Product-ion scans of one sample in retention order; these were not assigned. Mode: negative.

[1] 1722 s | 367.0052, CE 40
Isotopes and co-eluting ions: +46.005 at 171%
107.062 : 20 / 127.141 : 8
128.995 : 89 / 142.986 : 100
177.955 : 27 / 185.027 : 9
190.069 : 13 / 190.993 : 75
197.904 : 10 / 211.835 : 8
221.140 : 7 / 226.764 : 11
258.728 : 7 / 258.995 : 13
262.961 : 8 / 263.102 : 15
271.211 : 11 / 278.983 : 39
302.902 : 46 / 310.775 : 13
317.744 : 7 / 345.419 : 7

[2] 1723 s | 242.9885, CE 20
115.055 : 5 / 120.935 : 5
131.147 : 5 / 133.056 : 6
139.067 : 17 / 144.904 : 11
148.043 : 5 / 154.180 : 7
173.801 : 9 / 178.076 : 7
178.893 : 12 / 190.160 : 5
192.242 : 5 / 192.884 : 100
194.984 : 5 / 197.899 : 10
206.945 : 7 / 224.232 : 8
224.852 : 9 / 227.739 : 36
231.993 : 13 / 238.912 : 10

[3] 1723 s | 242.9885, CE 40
108.075 : 6 / 115.107 : 11
116.942 : 9 / 132.977 : 7
133.049 : 9 / 150.825 : 100
157.031 : 5 / 164.050 : 6
167.902 : 10 / 176.825 : 7
178.782 : 13 / 182.879 : 7
193.173 : 8 / 205.094 : 6
205.774 : 5 / 210.860 : 35
213.116 : 9 / 214.185 : 8
216.100 : 6 / 220.178 : 7
229.121 : 6 / 239.810 : 10

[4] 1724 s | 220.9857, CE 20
102.106 : 5 / 103.028 : 21
113.094 : 8 / 114.080 : 9
128.876 : 6 / 130.043 : 9
137.025 : 6 / 149.872 : 6
150.831 : 7 / 154.958 : 89
157.099 : 16 / 161.805 : 6
162.979 : 8 / 168.809 : 17
171.800 : 5 / 172.980 : 100
173.006 : 15 / 186.928 : 13
190.108 : 6 / 200.898 : 15
207.000 : 9 / 218.963 : 35

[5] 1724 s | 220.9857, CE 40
103.045 : 23 / 103.109 : 36
107.981 : 45 / 117.835 : 41
119.049 : 23 / 136.147 : 36
142.916 : 45 / 144.118 : 54
145.952 : 23 / 146.157 : 23
159.149 : 100 / 160.204 : 65
171.908 : 45 / 175.151 : 50
179.903 : 58 / 180.043 : 23
183.822 : 41 / 186.924 : 54
191.032 : 44 / 191.073 : 29
206.800 : 36 / 208.981 : 28

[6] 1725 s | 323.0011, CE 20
109.060 : 10 / 116.996 : 100
118.954 : 17 / 128.997 : 51
155.114 : 41 / 166.993 : 58
197.059 : 30 / 216.985 : 43
217.007 : 7 / 225.113 : 22
237.206 : 9 / 247.008 : 7
250.220 : 8 / 262.973 : 42
263.132 : 16 / 264.927 : 29
265.725 : 19 / 282.982 : 81
292.768 : 7 / 296.049 : 7
308.000 : 12 / 309.160 : 39

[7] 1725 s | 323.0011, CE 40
117.111 : 10 / 128.987 : 100
163.134 : 25 / 173.856 : 9
179.154 : 6 / 183.220 : 7
184.205 : 6 / 187.000 : 57
226.988 : 97 / 227.047 : 7
236.837 : 7 / 246.167 : 10
258.264 : 13 / 264.051 : 6
279.908 : 9 / 281.114 : 8
295.947 : 7 / 297.912 : 9
302.067 : 6 / 303.301 : 9
313.097 : 8 / 314.742 : 8

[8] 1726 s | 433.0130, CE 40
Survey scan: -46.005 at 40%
106.090 : 14 / 140.996 : 72
152.849 : 8 / 187.094 : 19
200.979 : 69 / 209.002 : 100
215.010 : 55 / 216.987 : 69
223.131 : 11 / 226.995 : 24
227.183 : 9 / 240.989 : 83
260.995 : 34 / 278.991 : 50
295.003 : 96 / 310.114 : 9
312.120 : 10 / 320.150 : 8
343.355 : 7 / 402.122 : 10
410.010 : 7 / 430.956 : 8

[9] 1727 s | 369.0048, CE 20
105.889 : 17 / 148.178 : 22
164.996 : 71 / 178.215 : 9
179.815 : 9 / 183.804 : 10
192.826 : 10 / 197.967 : 8
200.995 : 100 / 216.984 : 82
217.023 : 10 / 233.011 : 8
238.781 : 8 / 244.979 : 61
250.732 : 12 / 264.990 : 97
270.096 : 89 / 308.995 : 8
328.987 : 53 / 348.657 : 9
348.991 : 65 / 350.276 : 22

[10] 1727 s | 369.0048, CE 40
116.993 : 100 / 138.154 : 5
148.158 : 18 / 158.882 : 12
164.866 : 8 / 172.833 : 46
176.996 : 62 / 177.025 : 6
178.983 : 30 / 179.009 : 6
184.111 : 6 / 196.854 : 19
205.007 : 63 / 210.018 : 10
238.971 : 6 / 244.987 : 50
308.244 : 6 / 308.885 : 6
334.178 : 10 / 341.181 : 8
349.938 : 6 / 366.146 : 8

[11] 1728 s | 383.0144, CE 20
120.938 : 6 / 132.053 : 6
146.869 : 6 / 179.899 : 9
193.875 : 6 / 206.186 : 6
219.267 : 5 / 228.985 : 42
235.208 : 5 / 238.990 : 100
239.250 : 12 / 239.864 : 9
251.008 : 6 / 281.750 : 29
291.990 : 59 / 294.972 : 28
302.980 : 65 / 314.985 : 56
322.983 : 28 / 375.270 : 9
378.165 : 8 / 381.166 : 5

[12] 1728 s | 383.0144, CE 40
119.084 : 8 / 136.997 : 33
140.992 : 62 / 144.994 : 96
169.062 : 14 / 178.992 : 100
179.074 : 11 / 197.010 : 16
209.882 : 12 / 210.996 : 36
211.122 : 26 / 221.078 : 8
227.875 : 19 / 239.224 : 11
246.145 : 12 / 246.992 : 60
255.007 : 22 / 278.983 : 53
297.241 : 10 / 314.717 : 8
356.182 : 73 / 366.905 : 57

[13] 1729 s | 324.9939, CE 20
119.053 : 36 / 121.965 : 67
153.817 : 82 / 159.869 : 50
175.138 : 68 / 176.996 : 100
180.207 : 65 / 192.208 : 64
209.922 : 43 / 213.250 : 36
219.938 : 62 / 233.839 : 50
235.234 : 53 / 235.736 : 69
249.132 : 32 / 274.796 : 32
282.351 : 37 / 285.807 : 36
297.307 : 70 / 302.249 : 32
314.101 : 39 / 316.348 : 58

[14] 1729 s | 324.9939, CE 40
105.014 : 43 / 116.146 : 11
117.835 : 14 / 117.963 : 12
134.074 : 13 / 144.097 : 11
145.974 : 36 / 163.832 : 14
166.186 : 13 / 189.184 : 30
208.997 : 100 / 221.942 : 10
247.226 : 20 / 251.071 : 74
271.904 : 17 / 273.772 : 40
289.825 : 15 / 295.117 : 82
302.720 : 15 / 306.969 : 13
311.960 : 16 / 314.841 : 12

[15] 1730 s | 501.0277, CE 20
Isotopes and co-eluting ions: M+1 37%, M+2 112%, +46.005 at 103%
161.125 : 11 / 163.979 : 41
204.986 : 22 / 266.982 : 21
268.984 : 56 / 269.976 : 12
282.980 : 100 / 291.019 : 55
297.000 : 54 / 316.999 : 75
335.012 : 26 / 337.003 : 48
347.017 : 22 / 352.984 : 65
357.012 : 71 / 360.969 : 24
377.009 : 44 / 396.994 : 89
420.970 : 36 / 421.673 : 10
470.071 : 63 / 473.054 : 24

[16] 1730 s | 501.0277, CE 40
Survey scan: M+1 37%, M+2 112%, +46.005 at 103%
106.882 : 16 / 135.987 : 8
154.995 : 33 / 156.943 : 83
165.033 : 45 / 173.027 : 10
228.984 : 56 / 240.980 : 13
246.999 : 26 / 248.005 : 86
276.990 : 100 / 290.986 : 38
292.299 : 15 / 296.992 : 23
303.991 : 44 / 307.141 : 7
310.347 : 8 / 327.983 : 31
341.001 : 32 / 413.806 : 11
425.021 : 8 / 494.339 : 10

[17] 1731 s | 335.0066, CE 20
116.992 : 83 / 143.012 : 80
146.974 : 8 / 154.962 : 6
160.015 : 24 / 182.985 : 41
190.994 : 37 / 225.802 : 12
228.989 : 100 / 230.824 : 7
234.983 : 28 / 246.959 : 7
246.997 : 35 / 250.776 : 6
258.968 : 6 / 266.741 : 6
270.319 : 6 / 270.985 : 20
282.783 : 8 / 287.845 : 8
318.106 : 6 / 320.778 : 8

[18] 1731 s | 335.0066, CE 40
106.075 : 6 / 111.898 : 6
113.954 : 6 / 122.123 : 6
151.992 : 75 / 161.001 : 49
171.107 : 8 / 171.959 : 6
177.994 : 55 / 178.043 : 5
178.989 : 100 / 180.894 : 6
183.837 : 6 / 187.986 : 61
188.028 : 5 / 190.989 : 26
237.174 : 12 / 238.987 : 7
256.852 : 4 / 275.274 : 5
286.179 : 5 / 326.407 : 7

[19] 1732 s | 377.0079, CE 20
103.955 : 15 / 113.004 : 21
118.012 : 15 / 160.023 : 20
162.831 : 70 / 173.087 : 11
193.033 : 10 / 203.956 : 8
224.994 : 23 / 228.992 : 73
247.173 : 36 / 266.981 : 49
270.979 : 15 / 285.873 : 9
287.097 : 100 / 287.168 : 16
290.988 : 63 / 312.181 : 9
316.979 : 74 / 331.826 : 85
346.027 : 10 / 365.103 : 9

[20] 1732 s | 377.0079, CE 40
116.994 : 72 / 128.013 : 12
147.080 : 11 / 162.188 : 9
176.793 : 7 / 178.987 : 82
185.003 : 58 / 202.986 : 78
228.987 : 79 / 253.007 : 100
259.774 : 7 / 260.997 : 74
273.938 : 8 / 289.322 : 12
322.143 : 21 / 322.801 : 11
337.198 : 8 / 343.748 : 10
346.311 : 9 / 348.385 : 8
359.728 : 17 / 366.188 : 26

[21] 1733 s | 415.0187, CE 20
104.865 : 28 / 120.866 : 7
141.852 : 7 / 210.979 : 54
212.993 : 83 / 228.992 : 73
242.791 : 9 / 255.055 : 7
270.994 : 23 / 274.721 : 7
277.778 : 7 / 278.986 : 59
291.005 : 46 / 292.138 : 24
301.373 : 11 / 334.948 : 16
343.271 : 9 / 345.018 : 100
362.695 : 8 / 363.808 : 9
372.762 : 7 / 389.458 : 8

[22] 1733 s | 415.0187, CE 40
108.992 : 52 / 123.854 : 11
134.990 : 20 / 138.997 : 34
191.861 : 9 / 194.020 : 8
200.997 : 7 / 202.987 : 50
230.986 : 42 / 239.815 : 6
240.987 : 100 / 241.037 : 7
256.084 : 13 / 258.325 : 7
265.980 : 22 / 272.937 : 9
309.821 : 10 / 311.267 : 6
325.948 : 6 / 343.387 : 9
387.689 : 12 / 413.481 : 27

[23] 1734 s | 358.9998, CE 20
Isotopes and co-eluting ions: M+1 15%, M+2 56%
164.055 : 10 / 186.107 : 6
192.194 : 9 / 192.951 : 8
212.996 : 37 / 222.978 : 24
235.885 : 9 / 238.083 : 11
257.990 : 7 / 262.004 : 7
271.017 : 100 / 280.991 : 66
282.871 : 64 / 294.776 : 6
315.953 : 19 / 318.967 : 69
319.018 : 6 / 324.137 : 8
328.773 : 6 / 337.191 : 7
337.248 : 12 / 346.076 : 7

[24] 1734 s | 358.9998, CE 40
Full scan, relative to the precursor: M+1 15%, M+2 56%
100.995 : 5 / 102.993 : 42
107.942 : 93 / 116.995 : 55
124.947 : 6 / 140.997 : 38
155.057 : 6 / 159.005 : 94
159.053 : 5 / 164.033 : 9
167.008 : 88 / 167.035 : 5
189.102 : 4 / 220.918 : 7
237.006 : 94 / 243.036 : 9
250.993 : 100 / 271.137 : 4
283.730 : 5 / 301.071 : 5
308.091 : 5 / 355.868 : 7

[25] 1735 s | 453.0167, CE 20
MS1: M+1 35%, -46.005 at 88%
110.997 : 21 / 112.987 : 72
137.020 : 59 / 140.996 : 92
155.962 : 21 / 211.002 : 90
224.785 : 16 / 268.979 : 29
273.012 : 55 / 274.992 : 78
287.979 : 20 / 288.987 : 41
297.978 : 16 / 301.028 : 89
310.986 : 22 / 313.004 : 62
353.017 : 100 / 372.977 : 17
393.020 : 66 / 394.476 : 18
410.002 : 52 / 436.835 : 13

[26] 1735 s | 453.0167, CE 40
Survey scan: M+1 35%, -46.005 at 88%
113.006 : 23 / 126.163 : 8
128.994 : 18 / 130.992 : 62
177.005 : 100 / 181.160 : 7
194.987 : 32 / 224.008 : 54
227.283 : 10 / 249.220 : 44
276.250 : 6 / 277.270 : 26
279.905 : 7 / 323.080 : 7
380.996 : 24 / 383.354 : 7
384.697 : 10 / 393.372 : 23
412.909 : 8 / 422.351 : 6
424.032 : 10 / 442.170 : 9

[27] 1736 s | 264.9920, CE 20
101.026 : 9 / 118.997 : 95
129.124 : 41 / 139.890 : 7
140.992 : 100 / 148.860 : 6
165.810 : 7 / 179.075 : 10
182.008 : 22 / 182.154 : 6
185.001 : 100 / 185.048 : 6
187.128 : 6 / 189.069 : 9
192.165 : 11 / 199.241 : 17
206.855 : 9 / 214.958 : 7
216.988 : 77 / 229.811 : 6
244.983 : 18 / 252.259 : 8

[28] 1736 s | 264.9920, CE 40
116.998 : 100 / 128.995 : 31
177.148 : 5 / 187.100 : 4
230.836 : 14 / 240.823 : 5

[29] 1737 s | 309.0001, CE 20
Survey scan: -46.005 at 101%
115.141 : 20 / 123.974 : 6
128.922 : 7 / 135.066 : 6
142.836 : 10 / 150.883 : 8
154.989 : 100 / 156.942 : 11
173.114 : 6 / 188.033 : 6
193.010 : 89 / 194.936 : 7
202.996 : 82 / 204.041 : 7
216.215 : 19 / 221.140 : 8
224.990 : 21 / 243.122 : 6
247.025 : 48 / 284.874 : 10
295.792 : 9 / 299.052 : 45

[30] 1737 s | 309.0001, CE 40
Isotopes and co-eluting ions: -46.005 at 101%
115.121 : 5 / 130.142 : 20
131.857 : 8 / 132.941 : 8
142.944 : 4 / 143.958 : 100
155.115 : 10 / 163.156 : 4
163.984 : 48 / 173.201 : 6
175.169 : 10 / 181.043 : 5
195.947 : 5 / 214.210 : 8
239.186 : 4 / 242.759 : 4
247.856 : 5 / 256.316 : 5
259.119 : 4 / 265.930 : 6
281.201 : 4 / 295.236 : 6

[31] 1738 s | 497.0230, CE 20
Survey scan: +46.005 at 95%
112.985 : 44 / 130.990 : 21
165.121 : 21 / 212.996 : 30
256.986 : 85 / 261.002 : 22
265.272 : 13 / 276.979 : 33
280.997 : 18 / 281.997 : 39
293.024 : 61 / 293.988 : 83
305.004 : 47 / 306.984 : 38
315.002 : 66 / 318.988 : 30
332.992 : 76 / 348.977 : 85
372.998 : 68 / 394.987 : 66
409.391 : 12 / 436.989 : 100

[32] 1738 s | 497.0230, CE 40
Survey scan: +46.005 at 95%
123.850 : 13 / 180.991 : 44
220.980 : 15 / 233.010 : 30
242.977 : 66 / 245.062 : 27
246.998 : 42 / 253.006 : 32
262.022 : 71 / 274.979 : 100
279.292 : 11 / 279.839 : 8
280.981 : 79 / 285.000 : 79
289.062 : 19 / 321.991 : 75
330.856 : 9 / 333.017 : 51
350.992 : 18 / 351.344 : 17
357.155 : 9 / 374.893 : 10

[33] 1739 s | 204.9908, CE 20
109.999 : 48 / 117.888 : 25
118.993 : 34 / 126.871 : 72
134.925 : 100 / 135.031 : 61
136.058 : 24 / 157.150 : 62
159.948 : 24 / 165.971 : 52
170.107 : 31 / 174.210 : 52
175.054 : 24 / 189.940 : 67
194.180 : 43 / 197.229 : 53
200.775 : 33

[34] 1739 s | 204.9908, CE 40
103.095 : 66 / 113.132 : 26
114.850 : 25 / 115.884 : 18
118.027 : 25 / 118.095 : 39
119.859 : 25 / 124.036 : 100
138.981 : 36 / 140.131 : 32
141.141 : 40 / 146.858 : 34
151.819 : 36 / 153.038 : 25
153.964 : 18 / 167.925 : 22
185.056 : 21 / 187.975 : 26
189.868 : 29 / 189.892 : 21
193.004 : 46 / 196.903 : 64

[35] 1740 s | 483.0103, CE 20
112.987 : 22 / 130.992 : 48
210.997 : 28 / 219.010 : 38
248.085 : 45 / 249.017 : 59
266.981 : 24 / 272.991 : 100
278.998 : 49 / 280.980 : 59
299.004 : 31 / 303.000 : 60
334.971 : 55 / 338.981 : 45
358.996 : 38 / 378.970 : 24
379.024 : 30 / 384.902 : 28
385.826 : 34 / 391.962 : 52
445.055 : 36 / 463.092 : 40

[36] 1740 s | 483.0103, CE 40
139.104 : 8 / 216.989 : 100
232.980 : 59 / 239.224 : 26
269.753 : 7 / 271.269 : 27
276.980 : 35 / 278.002 : 60
280.986 : 37 / 291.001 : 43
291.172 : 26 / 304.981 : 31
339.020 : 8 / 342.775 : 23
364.857 : 7 / 404.321 : 7
411.036 : 16 / 413.163 : 11
440.979 : 10 / 448.308 : 7
450.846 : 10 / 480.714 : 9

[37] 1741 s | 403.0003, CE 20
187.234 : 30 / 193.125 : 12
238.988 : 93 / 250.085 : 29
253.028 : 87 / 253.060 : 6
254.983 : 40 / 258.131 : 17
266.984 : 82 / 267.019 : 10
281.009 : 14 / 284.206 : 7
296.121 : 8 / 311.984 : 9
312.993 : 7 / 317.883 : 11
332.287 : 10 / 357.693 : 8
362.992 : 20 / 383.045 : 100
383.337 : 7 / 395.962 : 6

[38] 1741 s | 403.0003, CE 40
135.887 : 13 / 143.851 : 14
175.028 : 50 / 175.128 : 8
198.153 : 8 / 206.986 : 100
222.834 : 8 / 223.904 : 7
229.989 : 46 / 232.030 : 8
252.177 : 7 / 271.225 : 8
282.710 : 6 / 309.925 : 10
317.731 : 11 / 324.350 : 9
340.860 : 9 / 344.128 : 12
353.295 : 7 / 364.277 : 11
371.809 : 8 / 398.657 : 17

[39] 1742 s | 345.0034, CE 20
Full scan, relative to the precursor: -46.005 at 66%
102.033 : 5 / 103.070 : 5
107.049 : 100 / 139.847 : 4
142.134 : 6 / 157.897 : 5
169.823 : 26 / 199.001 : 53
199.029 : 5 / 206.021 : 5
210.799 : 5 / 217.008 : 4
226.924 : 5 / 245.840 : 5
254.739 : 8 / 262.291 : 15
264.964 : 51 / 264.994 : 22
276.979 : 50 / 300.022 : 4
330.826 : 8 / 343.000 : 5

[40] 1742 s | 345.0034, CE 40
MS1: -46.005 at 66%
108.017 : 5 / 174.140 : 4
174.898 : 5 / 181.015 : 65
193.241 : 28 / 206.985 : 58
214.234 : 4 / 215.939 : 6
224.993 : 100 / 249.846 : 6
255.856 : 6 / 257.248 : 5
259.108 : 4 / 273.115 : 4
276.331 : 5 / 280.729 : 6
289.239 : 4 / 322.661 : 5
326.891 : 5 / 330.104 : 25
333.746 : 8 / 343.284 : 4

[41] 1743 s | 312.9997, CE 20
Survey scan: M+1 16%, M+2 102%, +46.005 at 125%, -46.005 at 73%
108.122 : 4 / 116.994 : 100
117.028 : 8 / 126.105 : 5
130.845 : 6 / 140.131 : 5
140.993 : 53 / 143.127 : 5
154.128 : 7 / 156.929 : 4
181.821 : 5 / 186.102 : 8
200.032 : 4 / 224.013 : 8
233.001 : 25 / 237.731 : 5
256.969 : 4 / 272.996 : 48
273.748 : 6 / 274.894 : 10
276.932 : 6 / 284.153 : 5

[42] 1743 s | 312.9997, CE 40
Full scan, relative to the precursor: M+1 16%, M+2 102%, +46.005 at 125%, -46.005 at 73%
108.956 : 31 / 121.024 : 7
130.832 : 38 / 134.146 : 8
138.838 : 6 / 157.906 : 6
159.009 : 7 / 168.123 : 7
196.137 : 6 / 200.785 : 7
202.992 : 100 / 211.845 : 26
223.234 : 12 / 232.915 : 9
237.238 : 8 / 251.062 : 6
258.940 : 10 / 260.851 : 8
273.966 : 10 / 287.946 : 8
309.276 : 7 / 309.912 : 12

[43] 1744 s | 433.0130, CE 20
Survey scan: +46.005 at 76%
116.057 : 11 / 157.937 : 18
165.166 : 8 / 183.842 : 8
184.819 : 9 / 202.993 : 42
216.989 : 27 / 240.994 : 80
242.971 : 11 / 259.730 : 8
260.995 : 54 / 261.023 : 9
268.982 : 50 / 280.996 : 45
307.037 : 46 / 308.995 : 100
324.974 : 65 / 345.016 : 93
372.998 : 69 / 373.877 : 9
387.197 : 55 / 407.410 : 10

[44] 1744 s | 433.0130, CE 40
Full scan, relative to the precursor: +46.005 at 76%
104.854 : 7 / 115.903 : 8
138.870 : 6 / 169.818 : 6
180.165 : 8 / 188.993 : 37
191.085 : 39 / 198.805 : 7
236.992 : 87 / 240.987 : 28
253.271 : 9 / 259.002 : 34
268.168 : 9 / 294.941 : 35
299.776 : 23 / 328.983 : 100
329.020 : 8 / 336.719 : 7
366.193 : 9 / 388.195 : 15
400.388 : 7 / 415.357 : 9

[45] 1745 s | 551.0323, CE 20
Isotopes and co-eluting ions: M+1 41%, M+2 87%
112.983 : 92 / 191.110 : 86
196.981 : 59 / 219.002 : 58
236.745 : 52 / 293.002 : 100
298.026 : 21 / 313.016 : 39
340.982 : 31 / 362.987 : 54
367.017 : 39 / 383.011 : 35
384.833 : 26 / 386.985 : 22
387.016 : 21 / 403.006 : 50
406.991 : 46 / 467.034 : 53
471.262 : 58 / 478.680 : 26
514.822 : 35 / 531.007 : 88

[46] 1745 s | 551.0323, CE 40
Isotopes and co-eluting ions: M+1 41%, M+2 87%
118.993 : 92 / 174.998 : 81
180.829 : 23 / 182.985 : 17
183.133 : 57 / 215.011 : 27
233.019 : 32 / 252.988 : 100
255.991 : 39 / 263.002 : 96
290.984 : 42 / 296.987 : 15
320.993 : 61 / 326.985 : 82
327.216 : 26 / 342.980 : 75
346.992 : 95 / 361.153 : 50
367.002 : 41 / 384.408 : 76
423.873 : 34 / 505.096 : 17

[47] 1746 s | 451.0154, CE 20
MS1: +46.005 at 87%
119.939 : 8 / 121.063 : 56
122.100 : 15 / 130.992 : 69
131.841 : 10 / 142.990 : 68
166.992 : 35 / 206.991 : 9
228.986 : 100 / 248.993 : 59
267.002 : 96 / 283.005 : 23
296.761 : 8 / 303.007 : 59
306.976 : 48 / 321.863 : 9
322.992 : 20 / 326.982 : 16
331.003 : 26 / 346.979 : 50
363.011 : 9 / 446.501 : 9

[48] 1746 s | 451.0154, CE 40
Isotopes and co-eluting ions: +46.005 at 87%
101.030 : 8 / 114.106 : 48
152.995 : 100 / 224.888 : 6
224.999 : 26 / 225.092 : 8
226.954 : 45 / 231.961 : 6
240.991 : 21 / 245.020 : 79
256.986 : 41 / 278.980 : 47
284.968 : 6 / 290.062 : 6
300.191 : 5 / 327.016 : 6
335.336 : 6 / 354.950 : 8
373.232 : 6 / 382.810 : 26
397.977 : 9 / 438.144 : 8

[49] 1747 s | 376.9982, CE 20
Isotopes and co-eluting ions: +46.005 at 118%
102.968 : 25 / 137.897 : 13
171.039 : 12 / 182.196 : 10
192.011 : 11 / 203.117 : 10
203.916 : 9 / 228.984 : 15
231.013 : 13 / 240.986 : 90
246.780 : 9 / 248.195 : 29
255.026 : 99 / 268.983 : 71
273.015 : 59 / 288.990 : 94
292.985 : 77 / 309.772 : 100
316.980 : 77 / 330.768 : 11
331.344 : 10 / 357.076 : 10

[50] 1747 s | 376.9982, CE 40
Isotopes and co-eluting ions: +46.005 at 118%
104.994 : 55 / 105.853 : 6
128.048 : 15 / 134.989 : 12
157.121 : 5 / 200.994 : 100
201.032 : 7 / 202.989 : 91
203.896 : 7 / 204.220 : 7
205.991 : 11 / 220.981 : 27
241.012 : 7 / 242.017 : 10
242.223 : 12 / 251.010 : 45
259.192 : 21 / 267.065 : 8
270.096 : 20 / 275.320 : 5
339.660 : 6 / 353.988 : 5

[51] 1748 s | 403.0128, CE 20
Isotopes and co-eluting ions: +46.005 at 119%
125.095 : 27 / 130.991 : 26
152.995 : 39 / 180.917 : 8
189.002 : 66 / 210.994 : 61
223.013 : 98 / 228.988 : 37
232.999 : 62 / 268.991 : 44
269.765 : 8 / 274.047 : 7
276.250 : 7 / 292.989 : 51
302.019 : 16 / 302.985 : 100
314.965 : 67 / 322.999 : 16
359.993 : 19 / 380.786 : 8
381.749 : 7 / 392.482 : 8

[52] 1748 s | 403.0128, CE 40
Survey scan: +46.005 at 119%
100.130 : 33 / 119.156 : 13
155.088 : 17 / 191.183 : 12
206.036 : 10 / 215.249 : 9
218.984 : 87 / 228.980 : 100
229.121 : 11 / 275.950 : 12
276.984 : 17 / 278.975 : 45
290.975 : 90 / 301.756 : 10
317.827 : 11 / 319.994 : 17
348.216 : 16 / 349.177 : 29
384.724 : 10 / 386.158 : 11
386.375 : 12 / 393.172 : 20

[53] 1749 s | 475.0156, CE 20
118.841 : 4 / 122.107 : 4
174.014 : 21 / 186.999 : 20
201.027 : 9 / 212.006 : 57
223.920 : 4 / 262.984 : 22
263.012 : 10 / 270.994 : 44
273.742 : 4 / 290.987 : 100
299.005 : 7 / 299.805 : 8
309.077 : 3 / 314.841 : 3
338.873 : 3 / 394.994 : 23
412.012 : 11 / 422.358 : 7
424.662 : 3 / 459.920 : 3

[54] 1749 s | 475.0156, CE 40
109.011 : 65 / 111.005 : 92
130.988 : 47 / 146.990 : 59
181.198 : 9 / 190.237 : 8
225.857 : 39 / 228.990 : 50
242.987 : 51 / 245.105 : 58
251.217 : 8 / 254.981 : 35
258.001 : 10 / 259.019 : 100
270.996 : 59 / 289.121 : 11
292.132 : 19 / 308.155 : 11
326.992 : 58 / 359.385 : 10
374.999 : 33 / 404.363 : 12

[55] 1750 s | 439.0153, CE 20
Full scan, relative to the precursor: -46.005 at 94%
105.117 : 22 / 148.987 : 13
164.991 : 13 / 178.998 : 9
185.026 : 67 / 190.989 : 81
197.039 : 39 / 199.840 : 11
220.985 : 20 / 236.993 : 67
258.800 : 13 / 262.990 : 22
278.985 : 54 / 286.149 : 8
292.982 : 43 / 307.992 : 34
314.984 : 44 / 332.979 : 13
337.907 : 9 / 343.748 : 17
378.985 : 100 / 407.761 : 8

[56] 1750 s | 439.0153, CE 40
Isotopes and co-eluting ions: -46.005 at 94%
135.031 : 8 / 142.990 : 35
178.992 : 46 / 182.952 : 10
192.145 : 9 / 197.987 : 30
213.204 : 13 / 222.993 : 100
226.997 : 61 / 254.107 : 7
259.164 : 9 / 261.959 : 8
270.994 : 28 / 288.949 : 8
314.982 : 13 / 315.754 : 10
320.990 : 10 / 352.753 : 10
352.982 : 49 / 374.981 : 10
383.208 : 74 / 426.851 : 7

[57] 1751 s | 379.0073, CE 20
106.035 : 11 / 113.978 : 7
140.176 : 6 / 144.879 : 10
162.097 : 7 / 202.063 : 8
222.196 : 100 / 254.173 : 7
254.988 : 87 / 272.995 : 48
278.992 : 59 / 284.804 : 7
291.984 : 7 / 316.137 : 14
320.062 : 6 / 340.026 : 7
347.276 : 25 / 349.060 : 7
351.044 : 10 / 352.126 : 19
361.253 : 6 / 372.105 : 7

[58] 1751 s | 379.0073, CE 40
103.010 : 4 / 178.990 : 7
184.928 : 4 / 189.154 : 6
202.994 : 100 / 205.129 : 9
208.775 : 5 / 218.996 : 24
227.267 : 6 / 235.016 : 6
236.992 : 4 / 237.785 : 7
260.234 : 5 / 268.984 : 20
269.057 : 5 / 269.776 : 6
275.156 : 26 / 280.181 : 4
335.355 : 8 / 338.987 : 29
343.843 : 30 / 356.104 : 4

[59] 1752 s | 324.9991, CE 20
102.120 : 4 / 151.806 : 7
167.848 : 7 / 170.984 : 5
171.828 : 6 / 172.200 : 9
196.971 : 5 / 201.204 : 7
206.909 : 4 / 228.843 : 23
233.738 : 6 / 262.848 : 4
271.068 : 6 / 274.923 : 7
275.338 : 5 / 275.955 : 5
283.860 : 5 / 284.974 : 100
285.032 : 5 / 287.785 : 4
293.304 : 6 / 311.144 : 4

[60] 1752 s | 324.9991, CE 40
117.014 : 37 / 124.986 : 5
140.968 : 5 / 153.886 : 5
157.906 : 6 / 167.039 : 6
167.101 : 5 / 183.007 : 59
186.163 : 5 / 195.106 : 8
197.026 : 100 / 205.114 : 13
213.920 : 5 / 224.227 : 5
248.847 : 7 / 254.057 : 8
258.057 : 6 / 264.791 : 6
286.891 : 5 / 293.024 : 6
307.799 : 8 / 321.239 : 8

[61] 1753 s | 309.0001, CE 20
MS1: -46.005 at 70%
100.123 : 6 / 104.875 : 5
114.861 : 6 / 117.134 : 5
172.997 : 36 / 174.016 : 15
180.842 : 5 / 182.896 : 5
201.983 : 38 / 205.134 : 18
210.149 : 7 / 228.989 : 81
229.032 : 5 / 231.056 : 6
238.996 : 100 / 240.774 : 28
240.983 : 35 / 268.985 : 61
270.908 : 6 / 276.106 : 7
276.741 : 8 / 288.719 : 5

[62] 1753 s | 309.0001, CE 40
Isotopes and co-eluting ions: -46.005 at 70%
107.966 : 10 / 140.993 : 75
148.161 : 12 / 162.039 : 10
168.845 : 13 / 169.040 : 100
169.058 : 27 / 173.883 : 10
174.035 : 12 / 196.189 : 35
209.000 : 11 / 219.035 : 14
237.259 : 16 / 240.985 : 49
241.120 : 21 / 241.217 : 12
259.013 : 14 / 285.955 : 10
290.951 : 11 / 291.876 : 11
294.156 : 11 / 304.095 : 10

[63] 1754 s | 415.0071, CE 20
121.938 : 11 / 126.882 : 11
179.070 : 11 / 189.963 : 25
202.990 : 31 / 203.016 : 44
227.030 : 29 / 244.987 : 48
248.107 : 9 / 251.025 : 51
268.984 : 45 / 276.990 : 25
280.993 : 48 / 291.028 : 14
307.247 : 29 / 315.007 : 52
323.230 : 9 / 353.805 : 9
354.988 : 70 / 374.832 : 9
379.993 : 7 / 401.690 : 100

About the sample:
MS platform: Agilent 6560 Ion Mobility
Sample: method: negative mode, DDA, reversed phase lipidomics; run type: pooled QC; material: Kidney; chromatography: Reversed phase; Thermo Hypersil GOLD aQ (100 x 2.1mm,1.9um)
Dataset: Hypertonic stress promotes intracellular lipid accumulation via glutamine anaplerosis
